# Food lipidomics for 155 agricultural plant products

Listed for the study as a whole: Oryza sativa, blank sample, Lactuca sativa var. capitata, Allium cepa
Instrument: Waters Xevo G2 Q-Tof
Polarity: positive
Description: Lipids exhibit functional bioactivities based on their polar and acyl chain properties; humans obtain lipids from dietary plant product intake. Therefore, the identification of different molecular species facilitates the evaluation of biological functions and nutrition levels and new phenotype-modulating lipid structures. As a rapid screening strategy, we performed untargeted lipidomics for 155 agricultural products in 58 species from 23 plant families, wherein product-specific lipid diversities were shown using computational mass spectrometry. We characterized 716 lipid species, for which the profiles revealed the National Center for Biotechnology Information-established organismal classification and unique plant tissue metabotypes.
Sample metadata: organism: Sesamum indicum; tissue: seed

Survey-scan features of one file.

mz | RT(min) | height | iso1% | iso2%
1010.861 | 11.31 | 8.1e2 | - | -
450.339 | 11.31 | 5.4e2 | - | -
139.049 | 11.31 | 5.3e2 | - | -
309.217 | 11.31 | 5.1e2 | - | -
850.787 | 11.31 | 4.2e2 | - | -
429.239 | 11.31 | 4.2e2 | - | -
444.406 | 11.31 | 6.9e2 | - | -
993.868 | 11.32 | 1.5e3 | - | -
477.359 | 11.32 | 6.5e2 | - | -
1004.943 | 11.32 | 4.9e2 | - | -
838.782 | 11.32 | 4.6e2 | - | -
441.287 | 11.33 | 9.4e2 | - | -
902.805 | 11.33 | 6.7e2 | - | -
199.172 | 11.33 | 5.9e2 | - | -
433.334 | 11.33 | 5.9e2 | - | -
950.921 | 11.34 | 8.8e2 | - | -
852.797 | 11.34 | 4.5e2 | - | -
822.761 | 11.36 | 8.1e2 | - | -
899.769 | 11.36 | 6.9e2 | - | -
810.746 | 11.36 | 6.1e2 | - | -
413.271 | 11.36 | 5.1e2 | - | -
875.791 | 11.36 | 4.6e2 | - | -
836.771 | 11.36 | 4.1e2 | - | -
450.363 | 11.36 | 3.8e2 | - | -
195.122 | 11.37 | 1.5e3 | - | -
114.093 | 11.37 | 9.7e2 | - | -
309.230 | 11.37 | 5.1e2 | - | -
103.115 | 11.38 | 1.0e3 | - | -
293.178 | 11.38 | 9.0e2 | - | -
1058.963 | 11.38 | 5.8e2 | - | -
400.357 | 11.38 | 4.9e2 | - | -
1055.965 | 11.38 | 1.3e3 | 81 | -
1056.958 | 11.38 | 1.0e3 | - | -
371.315 | 11.38 | 9.6e2 | - | -
237.163 | 11.38 | 5.3e2 | - | -
419.248 | 11.38 | 5.0e2 | - | -
207.158 | 11.39 | 6.9e2 | - | -
1020.896 | 11.39 | 6.6e2 | - | -
1057.989 | 11.39 | 4.2e2 | - | -
151.095 | 11.39 | 1.4e3 | - | -
444.406 | 11.39 | 6.8e2 | - | -
157.138 | 11.39 | 5.5e2 | - | -
421.318 | 11.39 | 5.4e2 | - | -
822.742 | 11.39 | 5.0e2 | - | -
328.273 | 11.39 | 4.4e2 | - | -
198.160 | 11.39 | 4.3e2 | - | -
820.737 | 11.39 | 3.9e2 | - | -
399.351 | 11.40 | 1.2e3 | - | -
193.146 | 11.40 | 1.0e3 | - | -
477.376 | 11.40 | 6.3e2 | - | -
874.780 | 11.40 | 5.1e2 | - | -
393.285 | 11.40 | 3.9e2 | - | -
114.096 | 11.41 | 8.6e2 | - | -
876.783 | 11.41 | 5.1e2 | - | -
267.148 | 11.41 | 4.5e2 | - | -
338.342 | 11.42 | 6.4e2 | - | -
327.079 | 11.42 | 5.5e2 | - | -
179.129 | 11.42 | 5.2e2 | - | -
156.115 | 11.42 | 4.9e2 | - | -
450.338 | 11.42 | 5.4e2 | - | -
167.032 | 11.42 | 4.2e2 | - | -
226.184 | 11.42 | 3.9e2 | - | -
422.322 | 11.42 | 3.8e2 | - | -
144.982 | 11.42 | 6.4e2 | - | -
418.234 | 11.42 | 6.3e2 | - | -
1035.869 | 11.42 | 4.8e2 | - | -
130.159 | 11.42 | 4.4e2 | - | -
405.261 | 11.42 | 4.2e2 | - | -
991.940 | 11.43 | 3.5e2 | - | -
449.319 | 11.43 | 1.0e3 | - | -
327.253 | 11.43 | 5.7e2 | - | -
164.959 | 11.43 | 4.6e2 | - | -
195.125 | 11.44 | 1.0e3 | - | -
433.328 | 11.44 | 7.4e2 | - | -
824.772 | 11.44 | 6.9e2 | - | -
1185.065 | 11.44 | 6.0e2 | 60 | -
400.341 | 11.44 | 5.6e2 | - | -
981.885 | 11.44 | 4.8e2 | - | -
872.761 | 11.44 | 4.2e2 | - | -
874.792 | 11.44 | 9.2e2 | 55 | 96
393.296 | 11.44 | 7.4e2 | - | -
823.761 | 11.44 | 4.2e2 | - | -
477.359 | 11.45 | 6.6e2 | - | -
874.775 | 11.45 | 1.3e3 | - | -
899.773 | 11.45 | 1.3e3 | - | -
904.816 | 11.45 | 1.1e3 | - | -
850.774 | 11.45 | 9.5e2 | - | -
309.230 | 11.45 | 6.1e2 | - | -
519.300 | 11.45 | 4.5e2 | - | -
517.292 | 11.45 | 4.2e2 | - | -
808.716 | 11.45 | 3.6e2 | - | -
1002.912 | 11.46 | 1.3e3 | - | -
207.161 | 11.46 | 7.5e2 | - | -
997.846 | 11.46 | 5.6e2 | - | -
157.137 | 11.46 | 5.1e2 | - | -
384.348 | 11.46 | 5.0e2 | - | -
279.159 | 11.46 | 1.4e3 | - | -
199.169 | 11.46 | 5.5e2 | - | -
139.046 | 11.46 | 5.4e2 | - | -
989.907 | 11.46 | 5.4e2 | - | -
